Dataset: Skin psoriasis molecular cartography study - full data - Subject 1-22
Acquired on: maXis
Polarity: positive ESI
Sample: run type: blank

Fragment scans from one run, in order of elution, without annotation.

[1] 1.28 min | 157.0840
86.095	54
93.070	54
95.047	56
97.066	69
115.032	90
120.981	51
121.100	57
138.990	111
139.039	69
157.082	999

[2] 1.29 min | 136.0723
89.061	234
93.070	66
109.063	81
117.090	125
119.063	86
136.074	999

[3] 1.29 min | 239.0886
98.018	123
119.070	270
147.022	144
147.063	124
163.075	616
173.008	116
189.047	156
203.094	116
223.116	414
239.092	999

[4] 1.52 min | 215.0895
87.042	63
168.080	70
169.132	80
170.070	142
173.082	77
174.116	69
179.070	64
197.120	130
199.102	94
215.091	999

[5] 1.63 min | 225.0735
99.040	158
104.041	138
125.058	134
137.092	158
141.089	131
180.085	129
183.032	141
207.086	195
207.141	156
225.073	999

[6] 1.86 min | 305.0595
86.094	461
107.067	391
113.058	377
115.076	999
135.043	346
151.076	426
173.108	349
177.043	545
221.072	395
221.157	342

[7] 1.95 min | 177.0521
89.061	185
97.064	124
101.059	108
113.094	151
122.077	168
141.092	386
152.017	157
159.103	244
159.971	396
177.052	999

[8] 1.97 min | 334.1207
149.060	485
150.063	85
197.126	36
275.111	891
276.117	120
317.121	48
332.172	37
332.218	48
334.118	999

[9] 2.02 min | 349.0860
154.091	43
157.121	69
163.030	34
177.045	40
208.131	40
221.075	113
239.084	38
250.081	35
331.311	38
349.086	999

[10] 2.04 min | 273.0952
114.090	17
141.060	14
142.062	13
142.120	12
183.040	14
193.158	13
215.087	19
256.172	16
271.152	14
273.095	999

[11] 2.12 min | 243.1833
102.091	999
123.080	103
123.117	345
124.116	95
128.107	108
145.064	107
165.095	91
184.176	97
209.087	91
243.183	821

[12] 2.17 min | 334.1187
149.059	149
275.110	798
276.114	111
334.119	999

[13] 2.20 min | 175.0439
101.064	45
120.029	57
133.031	151
146.041	500
155.048	162
156.076	90
156.102	141
159.096	44
165.034	55
175.044	999

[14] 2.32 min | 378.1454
261.130	80
319.136	929
320.140	114
331.134	41
378.146	999

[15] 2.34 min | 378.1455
261.132	64
319.136	999
320.141	139
378.145	838

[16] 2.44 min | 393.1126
205.055	45
258.166	61
279.126	43
335.099	264
350.227	47
374.185	63
375.157	53
391.149	155
391.195	48
393.112	999

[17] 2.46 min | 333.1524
105.033	17
149.060	240
150.063	21
275.112	11
275.148	92
287.111	30
331.099	20
331.211	35
333.151	999

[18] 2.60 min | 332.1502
105.035	56
149.060	999
150.062	98
330.194	173

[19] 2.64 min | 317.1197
149.061	361
150.063	62
174.077	59
245.102	43
259.118	95
282.137	37
300.141	43
301.138	41
315.147	40
317.121	999

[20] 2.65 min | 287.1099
159.111	11
193.122	11
215.090	91
229.106	21
229.126	15
242.135	11
251.124	10
253.147	10
269.142	11
287.110	999

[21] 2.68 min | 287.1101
110.104	11
141.094	9
179.104	10
215.090	117
217.156	8
233.112	8
251.132	11
253.102	12
271.125	15
287.110	999

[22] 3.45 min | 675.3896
331.210	286
332.211	61
365.154	73
367.170	999
368.174	182
675.384	47

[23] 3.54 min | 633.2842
141.015	67
281.136	178
328.138	999
329.140	170

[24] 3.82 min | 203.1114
125.055	60
145.068	50
153.064	49
154.073	81
173.047	40
174.092	410
174.120	29
181.062	78
191.062	28
203.112	999

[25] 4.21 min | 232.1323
105.040	25
115.072	26
134.063	26
154.075	24
174.090	292
191.064	30
203.114	344
205.073	44
217.106	49
232.132	999

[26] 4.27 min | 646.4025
103.039	156
117.091	467
131.070	127
133.087	86
175.133	390
233.176	236
297.155	138
355.199	147
471.281	93
646.402	999

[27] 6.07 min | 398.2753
81.030	182
117.090	769
118.093	76
175.132	457
233.175	292
291.217	153
296.295	999
297.296	113
313.198	104
389.250	77

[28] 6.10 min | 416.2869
99.080	86
115.075	80
117.054	999
117.091	771
118.058	80
135.066	67
157.124	59
175.133	606
233.174	253
291.217	108

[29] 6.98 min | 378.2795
99.081	294
115.076	199
117.091	999
135.103	60
157.122	178
175.133	730
176.137	102
233.175	297
349.262	53
367.267	64

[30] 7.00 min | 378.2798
99.080	196
115.075	187
117.091	999
118.094	175
157.123	207
158.127	47
175.132	608
176.137	72
233.176	309
291.219	93
